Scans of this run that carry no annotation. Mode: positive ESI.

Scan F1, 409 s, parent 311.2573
311.2542,"999"
295.2281,"85"
123.0441,"78"
257.2283,"78"
284.0371,"75"
147.1229,"69"
309.2386,"69"
257.0802,"66"
165.8729,"65"
169.1232,"61"

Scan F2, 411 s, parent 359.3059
359.3072,"999"
117.0561,"345"
203.1777,"285"
163.0724,"271"
227.1909,"219"
149.1361,"208"
167.1150,"205"
259.1497,"186"
319.1550,"186"
119.0839,"183"

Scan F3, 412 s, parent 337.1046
337.1071,"999"
313.1463,"969"
314.1472,"222"
293.2109,"185"
125.1002,"74"
195.1305,"73"
189.1303,"72"
168.9951,"69"
295.1340,"69"
335.2697,"69"

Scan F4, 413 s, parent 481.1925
401.2350,"999"
481.1916,"583"
402.2416,"333"
375.2183,"108"
399.2388,"81"
331.1894,"63"
479.1963,"57"
179.0008,"47"
355.1962,"46"
478.3889,"45"

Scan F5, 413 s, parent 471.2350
471.2372,"999"
391.3384,"74"
255.2301,"52"
235.2066,"49"
469.3242,"49"
161.0929,"43"
173.1328,"42"
392.3459,"42"
259.2110,"40"
282.9969,"40"

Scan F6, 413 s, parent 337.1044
337.1037,"999"
313.1458,"310"
293.1230,"98"
314.1566,"94"
245.1036,"89"
335.2339,"81"
171.1217,"80"
314.0960,"76"
263.1286,"66"
307.0786,"66"

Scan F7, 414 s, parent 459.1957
431.1730,"999"
457.3546,"740"
315.1999,"739"
413.1646,"670"
454.1913,"656"
436.1754,"626"
113.9614,"521"
211.9260,"406"
313.1877,"404"
417.2006,"397"

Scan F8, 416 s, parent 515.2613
515.2609,"999"
513.3438,"117"
149.9810,"37"
399.2733,"26"
469.1455,"26"
407.3229,"25"
317.2735,"23"
88.1086,"22"
289.1803,"22"
512.3053,"22"

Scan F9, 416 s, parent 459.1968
315.2043,"999"
436.1814,"715"
413.1645,"580"
457.3544,"562"
431.1785,"520"
313.1888,"453"
113.9650,"373"
432.1801,"357"
211.9302,"346"
229.9426,"345"

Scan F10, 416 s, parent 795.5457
795.5426,"999"
793.4915,"373"
791.5735,"48"
353.2050,"48"
793.5544,"46"
447.1577,"36"
551.3426,"35"
792.5938,"34"
759.5628,"33"
431.2617,"31"

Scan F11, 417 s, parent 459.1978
315.1996,"999"
413.1697,"750"
457.3420,"608"
431.1783,"559"
436.1734,"451"
454.1925,"402"
229.9419,"367"
333.2048,"354"
211.9274,"340"
113.9638,"324"

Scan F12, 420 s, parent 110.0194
87.0040,"999"
99.0128,"774"
84.0414,"438"

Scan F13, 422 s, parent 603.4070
603.3999,"999"
163.0777,"110"
291.1129,"99"
333.1551,"91"
279.1056,"79"
107.0890,"76"
345.1811,"74"
331.1259,"68"
601.4139,"65"
313.1477,"64"

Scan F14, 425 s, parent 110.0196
87.0037,"999"
99.9467,"627"
99.0127,"479"

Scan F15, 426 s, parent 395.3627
377.3258,"999"
347.1863,"398"
366.2006,"377"
329.1783,"372"
393.2827,"360"
223.0344,"356"
195.1232,"330"
165.0409,"322"
81.0727,"318"
333.2983,"309"

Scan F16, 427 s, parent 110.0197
99.0102,"999"
87.0039,"842"
96.0114,"240"

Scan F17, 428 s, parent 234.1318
187.9999,"999"
164.9845,"171"
85.1029,"83"
189.0053,"68"
95.0837,"61"
116.9653,"60"
146.9733,"58"
186.0038,"58"
109.1019,"56"
165.9893,"48"

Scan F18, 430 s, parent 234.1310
187.9995,"999"
164.9843,"237"
165.9846,"167"
193.9545,"100"
95.0890,"86"
222.2301,"82"
189.0052,"78"
81.0700,"74"
146.9711,"71"
96.0892,"70"

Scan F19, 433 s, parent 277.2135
277.2100,"999"
120.0443,"405"
138.0544,"230"
233.1332,"168"
95.0875,"127"
238.1534,"109"
231.0308,"108"
191.0836,"103"
259.0168,"85"
107.0707,"79"

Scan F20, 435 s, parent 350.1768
327.1600,"999"
328.1630,"238"
307.1349,"99"
309.1548,"75"
325.1678,"48"
329.1654,"47"
350.1763,"43"
325.1453,"40"
305.1232,"39"
225.0609,"33"

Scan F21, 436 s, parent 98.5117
98.5104,"999"
87.0018,"230"
96.0080,"169"
82.9987,"105"
88.5044,"84"

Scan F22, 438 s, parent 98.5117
96.0098,"999"
87.0035,"952"
77.9989,"362"

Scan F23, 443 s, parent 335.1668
335.1638,"999"
333.2383,"747"
333.1460,"115"
214.0368,"90"
308.1357,"81"
221.0210,"80"
267.0794,"80"
283.1147,"78"
297.2674,"75"
216.1847,"72"

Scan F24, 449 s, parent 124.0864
124.0850,"999"
115.9401,"28"

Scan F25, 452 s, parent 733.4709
733.4729,"999"
675.4681,"89"
676.4697,"29"
731.4891,"21"
730.5313,"20"
731.5593,"18"
89.0643,"17"
477.2379,"17"
529.2852,"15"
257.1576,"14"

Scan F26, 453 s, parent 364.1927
341.1774,"999"
342.1872,"188"
323.1696,"147"
339.1798,"113"
245.1479,"83"
251.0741,"83"
342.2221,"69"
343.1673,"62"
337.1422,"61"
262.2202,"58"

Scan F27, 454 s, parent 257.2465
257.2444,"999"
95.0829,"148"
109.0994,"142"
101.0586,"94"
237.2271,"92"
139.1113,"69"
103.0745,"53"
181.0498,"53"
113.1266,"52"
233.9053,"50"

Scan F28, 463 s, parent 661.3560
661.3546,"999"
658.4598,"101"
659.4562,"50"
541.4042,"38"
542.4164,"32"
581.4576,"26"
177.1134,"25"
133.0846,"20"
287.1474,"13"
582.4626,"13"

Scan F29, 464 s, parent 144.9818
144.9807,"999"
121.9660,"898"
131.9566,"100"
122.9755,"39"

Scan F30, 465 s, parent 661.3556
661.3569,"999"
659.4464,"154"
658.4553,"127"
355.1963,"93"
541.3990,"90"
581.4534,"61"
657.4499,"58"
327.2005,"35"
542.4106,"34"
183.0969,"30"

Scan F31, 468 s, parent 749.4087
749.4062,"999"
747.4662,"163"
669.5089,"69"
629.4584,"55"
630.4662,"48"
746.4822,"37"
349.2738,"35"
109.1010,"34"
437.1885,"32"
133.0883,"30"

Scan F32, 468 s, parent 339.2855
339.2823,"999"
337.1044,"881"
335.1693,"133"
199.0220,"116"
209.0705,"108"
170.1478,"98"
277.1348,"97"
217.2019,"91"
191.1692,"78"
248.1340,"70"

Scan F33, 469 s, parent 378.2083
355.1906,"999"
356.1944,"222"
337.1799,"189"
357.2078,"131"
353.1689,"119"
353.2035,"85"
243.0659,"84"
121.0960,"83"
334.1541,"81"
335.1619,"77"

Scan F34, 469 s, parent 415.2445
415.2446,"999"
413.2694,"236"
267.2730,"215"
280.9973,"166"
97.0687,"137"
133.0862,"135"
164.0812,"133"
105.0636,"125"
147.1136,"125"
381.3242,"125"

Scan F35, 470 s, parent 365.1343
365.1318,"999"
93.0714,"115"
345.2075,"94"
363.1766,"89"
343.1856,"81"
348.1824,"79"
99.0781,"76"
313.2658,"75"
361.2092,"75"
209.0042,"73"

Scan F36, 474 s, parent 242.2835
242.2799,"999"
207.1380,"196"
211.0925,"167"
83.0507,"150"

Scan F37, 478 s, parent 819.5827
819.5867,"999"
817.5497,"17"
815.6326,"12"
511.3293,"8"
247.1140,"7"
322.1741,"6"
293.0514,"6"
816.6439,"6"
417.2324,"6"
518.3496,"6"

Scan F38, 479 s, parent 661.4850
659.4633,"999"
659.4467,"821"
403.2722,"701"
303.1591,"666"
269.2303,"581"
309.2314,"531"
175.1325,"496"
397.3926,"482"
269.1572,"475"
202.1684,"467"

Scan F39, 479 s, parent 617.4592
617.4590,"999"
615.4097,"249"
133.0836,"67"
395.2213,"54"
614.4158,"53"
111.1132,"51"
299.1006,"48"
163.0982,"47"
211.1709,"44"
227.0567,"41"

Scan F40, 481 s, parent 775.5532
775.5497,"999"
693.9952,"156"
111.0777,"55"
217.1177,"48"
773.4910,"46"
501.3546,"46"
773.5500,"44"
403.2523,"43"
773.5934,"42"
181.0998,"42"

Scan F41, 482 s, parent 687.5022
687.5009,"999"
685.4598,"16"
684.5477,"9"
667.4958,"6"
289.1042,"6"
261.1541,"5"

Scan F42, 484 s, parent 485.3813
483.3411,"999"
483.3751,"843"
353.1833,"664"
280.2680,"586"
483.2635,"586"
187.0994,"539"
217.1617,"539"
482.3736,"460"
235.2066,"445"
211.9285,"398"

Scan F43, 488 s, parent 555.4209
555.4217,"999"
553.3708,"102"
443.2209,"69"
109.0668,"68"
251.1439,"68"
184.8902,"64"
552.4335,"61"
129.0708,"57"
193.1253,"54"
263.2362,"53"

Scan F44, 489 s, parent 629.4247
629.4261,"999"
627.4795,"197"
301.1559,"127"
453.3662,"117"
381.3362,"111"
364.2269,"109"
191.1299,"99"
239.1210,"97"
421.3130,"94"
127.1080,"93"

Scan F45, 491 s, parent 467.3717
467.3674,"999"
157.1079,"143"
465.2893,"133"
465.3218,"102"
187.1476,"99"
293.1287,"99"
465.3537,"93"
191.1371,"83"
405.2918,"81"
96.0844,"76"

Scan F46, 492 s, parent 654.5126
311.2934,"999"
654.5218,"511"
312.3015,"147"
637.4905,"142"
638.4880,"84"
177.1138,"74"
133.0846,"62"
313.3029,"38"
337.1070,"32"
593.4753,"30"

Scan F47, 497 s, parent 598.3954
598.3917,"999"
241.1844,"344"
579.4227,"272"
125.1345,"268"
142.1647,"268"
444.2244,"245"
501.2626,"245"
579.4819,"241"
583.5780,"241"
157.1319,"237"

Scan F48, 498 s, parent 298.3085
257.2482,"999"
209.2001,"318"
258.2476,"276"
280.2320,"268"
229.2260,"223"
181.1228,"190"
256.2704,"177"
282.0536,"173"
239.2383,"157"
233.8966,"140"

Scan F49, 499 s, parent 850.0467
808.0016,"999"
850.0447,"500"
675.9713,"124"
847.5687,"118"
236.9595,"117"
248.9178,"104"
847.6213,"102"
443.2786,"90"
254.9741,"88"
809.0074,"83"

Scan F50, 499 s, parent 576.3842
576.3829,"999"
573.4161,"681"
250.1188,"385"
574.4509,"322"
93.0720,"300"
137.1397,"263"
253.1487,"252"
95.0486,"244"
165.0608,"244"
303.2076,"244"

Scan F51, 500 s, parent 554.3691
554.3740,"999"
133.0855,"643"
551.3986,"444"
151.0776,"364"
107.0815,"351"
223.0538,"305"
250.1656,"296"
292.7304,"296"
226.1097,"279"
465.2561,"258"

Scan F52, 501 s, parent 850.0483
808.0039,"999"
850.0388,"511"
808.9992,"185"
847.5758,"145"
431.9393,"90"
245.9401,"87"
848.5466,"85"
299.9219,"84"
583.9620,"80"
451.9474,"79"

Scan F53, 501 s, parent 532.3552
532.3533,"999"
530.4244,"329"
255.1216,"261"
469.3738,"251"
128.0854,"238"
196.1039,"235"
287.1440,"231"
475.3539,"218"
333.2041,"215"
251.1262,"205"

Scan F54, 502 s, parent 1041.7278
1041.7206,"999"
445.2547,"122"
181.0859,"109"
507.4512,"101"
594.4741,"88"
619.1767,"88"
441.3625,"86"
455.2378,"83"
510.2933,"81"
566.2714,"79"

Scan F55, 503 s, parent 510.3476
510.3546,"999"
283.1769,"647"
175.1307,"545"
115.1113,"519"
493.3960,"447"
207.0966,"443"
507.3759,"400"
229.2121,"323"
209.0831,"316"
508.5380,"305"

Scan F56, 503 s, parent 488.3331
488.3266,"999"
231.1028,"132"
177.1301,"118"
239.1396,"115"
115.0778,"108"
260.1541,"108"
97.0655,"105"
179.0629,"102"
178.1175,"97"
236.1593,"91"

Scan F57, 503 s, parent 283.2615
109.1031,"999"
242.8920,"859"
181.1538,"586"
97.0610,"570"
237.2249,"553"
223.2075,"537"
219.2117,"528"
112.0824,"503"
176.1550,"495"
149.1346,"462"

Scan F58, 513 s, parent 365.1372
365.1372,"999"
363.1990,"111"
329.0914,"61"
183.1341,"58"
305.1648,"58"
307.3058,"58"
119.0898,"55"
246.1560,"55"
201.0644,"48"
203.1078,"48"

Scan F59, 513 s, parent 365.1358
145.1059,"999"
123.1153,"988"
363.1863,"727"
134.1010,"670"
237.1007,"613"
195.1162,"602"
232.1280,"579"
167.0669,"568"
277.1428,"568"
309.1662,"557"

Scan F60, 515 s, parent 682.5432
227.1998,"999"
682.5449,"731"
171.1365,"383"
337.0998,"281"
228.2056,"270"
257.2498,"238"
680.4830,"231"
191.1280,"216"
679.4933,"216"
649.4712,"190"

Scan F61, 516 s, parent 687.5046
685.4864,"999"
87.0438,"925"
124.0886,"711"
313.2012,"697"
115.0744,"684"
685.3453,"657"
203.1256,"610"
321.1644,"604"
403.2523,"570"
171.1429,"557"

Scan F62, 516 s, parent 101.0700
101.0688,"999"
100.0759,"145"
101.1029,"145"
100.9461,"131"

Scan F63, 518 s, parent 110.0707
110.0676,"999"
82.9380,"350"

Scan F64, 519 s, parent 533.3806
533.3776,"999"
280.2599,"325"
251.0479,"109"
531.4098,"108"
200.1279,"104"
251.1489,"102"
240.1670,"101"
531.3658,"94"
285.0172,"90"
89.0601,"89"

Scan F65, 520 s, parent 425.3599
425.3567,"999"
244.2273,"209"
226.2149,"186"
124.0854,"172"
423.2002,"156"
367.2618,"149"
227.1917,"133"
423.3392,"133"
147.0613,"129"
408.3198,"129"

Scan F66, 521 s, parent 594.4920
227.1974,"999"
594.4899,"489"
310.3088,"298"
592.4878,"204"
309.3229,"118"
311.3252,"110"
171.1392,"88"
116.0471,"74"
577.4842,"72"
211.1307,"68"

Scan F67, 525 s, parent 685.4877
685.4952,"999"
683.4896,"146"
117.0951,"92"
404.2722,"54"
97.0991,"51"
244.1646,"51"
183.1091,"49"
579.2063,"49"
245.2340,"47"
403.2504,"46"

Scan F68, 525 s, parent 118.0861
118.0865,"999"
100.0484,"184"

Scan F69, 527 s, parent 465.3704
465.3651,"999"
95.0855,"153"
230.1783,"151"
169.0961,"139"
267.1364,"139"
194.1180,"134"
174.0680,"130"
324.1776,"122"
394.1907,"122"
193.1157,"118"

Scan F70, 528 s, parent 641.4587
641.4585,"999"
639.4374,"169"
117.0902,"151"
122.0700,"109"
175.1209,"108"
297.2424,"105"
154.1288,"102"
441.3806,"100"
135.1189,"91"
623.4824,"90"

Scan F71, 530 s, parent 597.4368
597.4442,"999"
173.1546,"874"
117.0901,"539"
317.1691,"434"
233.1716,"363"
175.1340,"347"
309.3287,"308"
362.2792,"289"
249.2090,"273"
102.0772,"260"

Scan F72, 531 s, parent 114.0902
114.0915,"999"
96.0273,"132"

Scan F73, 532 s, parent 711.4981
711.4994,"999"
117.0903,"235"
329.1458,"161"
253.1251,"159"
295.1505,"149"
401.2294,"145"
349.1886,"139"
185.0840,"135"
567.3969,"133"
709.6003,"133"

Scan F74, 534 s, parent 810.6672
145.1225,"999"
289.2365,"842"
793.6412,"513"
810.6638,"489"
217.1814,"358"
433.3467,"355"
794.6312,"224"
362.3012,"212"
505.4005,"190"
146.1287,"160"

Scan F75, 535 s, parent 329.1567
329.1581,"999"
155.1081,"288"
109.1024,"208"
269.2715,"208"
283.1547,"172"
174.9920,"166"
183.0626,"160"
111.1135,"154"
251.2053,"154"
197.0703,"142"

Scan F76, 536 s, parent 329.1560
329.1572,"999"
171.0617,"351"
171.0190,"263"
111.0802,"256"
225.0444,"249"
155.1022,"241"
97.0296,"216"
255.1295,"198"
293.2046,"194"
295.1989,"183"

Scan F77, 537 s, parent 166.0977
166.0996,"999"
124.0849,"138"

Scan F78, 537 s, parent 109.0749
109.0737,"999"
98.9514,"172"

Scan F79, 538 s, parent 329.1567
329.1554,"999"
198.0686,"232"
141.0914,"164"
212.8747,"154"
302.0587,"133"
116.0754,"112"
223.1167,"104"
268.0760,"102"
240.8755,"94"
255.1195,"52"

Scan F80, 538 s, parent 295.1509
295.1529,"999"
293.1308,"400"
233.1145,"259"
131.0838,"237"
234.0944,"190"
221.1055,"165"
237.1459,"159"
179.0628,"147"
283.0256,"144"
293.2130,"140"

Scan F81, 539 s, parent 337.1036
337.1035,"999"
237.1349,"123"
170.1514,"117"
335.2236,"117"
335.1857,"114"
177.0860,"110"
80.9462,"105"
335.1526,"96"
321.3138,"92"
117.0903,"85"

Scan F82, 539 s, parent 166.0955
166.0974,"999"
124.0900,"160"

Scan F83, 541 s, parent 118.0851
118.0849,"999"
88.9632,"55"

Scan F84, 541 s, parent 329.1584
329.1584,"999"
327.3453,"142"
245.1564,"115"
255.1210,"105"
289.0341,"97"
205.1066,"91"
327.1854,"89"
327.1443,"86"
313.1656,"81"
307.2103,"76"

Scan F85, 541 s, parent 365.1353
365.1307,"999"
363.1785,"112"
307.1503,"111"
163.0677,"101"
296.1923,"96"
349.2989,"95"
301.2784,"93"
347.2545,"87"
105.0557,"83"
243.0956,"83"

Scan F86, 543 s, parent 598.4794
595.4620,"999"
596.4421,"738"
315.1678,"646"
350.2747,"559"
341.1594,"462"
234.1834,"456"
278.1335,"451"
335.2844,"423"
320.2571,"402"
265.0753,"396"

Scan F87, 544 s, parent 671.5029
671.5054,"999"
669.5001,"47"
117.0909,"40"
329.1927,"40"
242.2795,"37"
384.2069,"37"
150.0622,"35"
295.1186,"35"
228.1280,"32"
389.2187,"31"

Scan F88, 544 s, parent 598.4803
595.4437,"999"
237.0979,"895"
596.4629,"839"
351.0804,"719"
227.2024,"703"
93.0715,"696"
178.0633,"607"
313.3031,"599"
350.2692,"592"
337.1554,"575"

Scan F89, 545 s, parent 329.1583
329.1541,"999"
269.2543,"273"
123.0801,"224"
327.3369,"224"
98.9878,"190"
197.1161,"185"
161.0925,"166"
283.1775,"149"
243.1389,"138"
255.1268,"132"

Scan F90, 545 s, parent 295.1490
295.1490,"999"
175.1484,"280"
235.1280,"243"
123.0365,"240"
236.1365,"236"
237.1077,"236"
277.1826,"236"
135.1170,"233"
164.1047,"202"
277.2250,"202"

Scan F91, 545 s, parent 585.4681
585.4764,"999"
583.4485,"315"
123.1172,"143"
223.0929,"136"
547.5269,"113"
243.0824,"102"
161.1356,"98"
323.1849,"95"
111.0415,"94"
309.1736,"90"

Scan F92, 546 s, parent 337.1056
337.1019,"999"
335.2160,"170"
240.2369,"125"
139.1125,"120"
198.1888,"120"
303.2974,"93"
280.1564,"91"
321.3114,"89"
335.1829,"83"
278.1418,"74"

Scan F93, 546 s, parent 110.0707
110.0695,"999"
109.0739,"209"
109.8459,"122"
110.1912,"109"
110.3336,"78"

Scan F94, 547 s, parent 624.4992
622.0269,"999"
624.5016,"108"
308.2189,"60"
540.0021,"58"
255.2317,"57"
117.0883,"46"
199.1661,"42"
622.5216,"36"
457.9749,"36"
351.9577,"34"

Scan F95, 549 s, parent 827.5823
827.5798,"999"
824.5710,"60"
309.2849,"38"
106.0890,"38"
178.1265,"37"
115.1107,"35"
437.1980,"34"
117.0960,"32"
233.1742,"32"
393.2641,"31"

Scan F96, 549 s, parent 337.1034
337.1054,"999"
223.0976,"111"
109.1011,"109"
279.1600,"102"
199.0542,"95"
321.3126,"92"
335.1775,"80"
99.0765,"78"
195.1370,"70"
123.0390,"63"

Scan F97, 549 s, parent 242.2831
242.2819,"999"
241.0861,"260"
241.1311,"201"
241.2195,"120"

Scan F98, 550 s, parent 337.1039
337.1016,"999"
335.1796,"148"
95.0844,"109"
335.2181,"76"
124.0878,"72"
191.0644,"72"
100.0731,"71"
209.0644,"70"
253.1068,"68"
235.1283,"66"

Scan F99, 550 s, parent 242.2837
226.1799,"999"
123.1156,"883"
113.0592,"845"
192.1195,"845"
226.0864,"576"

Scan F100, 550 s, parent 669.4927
669.4866,"999"
667.5551,"31"
175.1295,"31"
667.4927,"31"
337.1118,"23"
141.1605,"22"
457.2838,"22"
226.1118,"21"
282.2866,"21"
631.4258,"19"

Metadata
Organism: Homo sapiens
Mass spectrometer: maXis
Preparation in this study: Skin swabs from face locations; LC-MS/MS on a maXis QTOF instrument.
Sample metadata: time: end of washout, week 4; material: facial skin swab; treatment: no cleanser (washout, water only)
Study: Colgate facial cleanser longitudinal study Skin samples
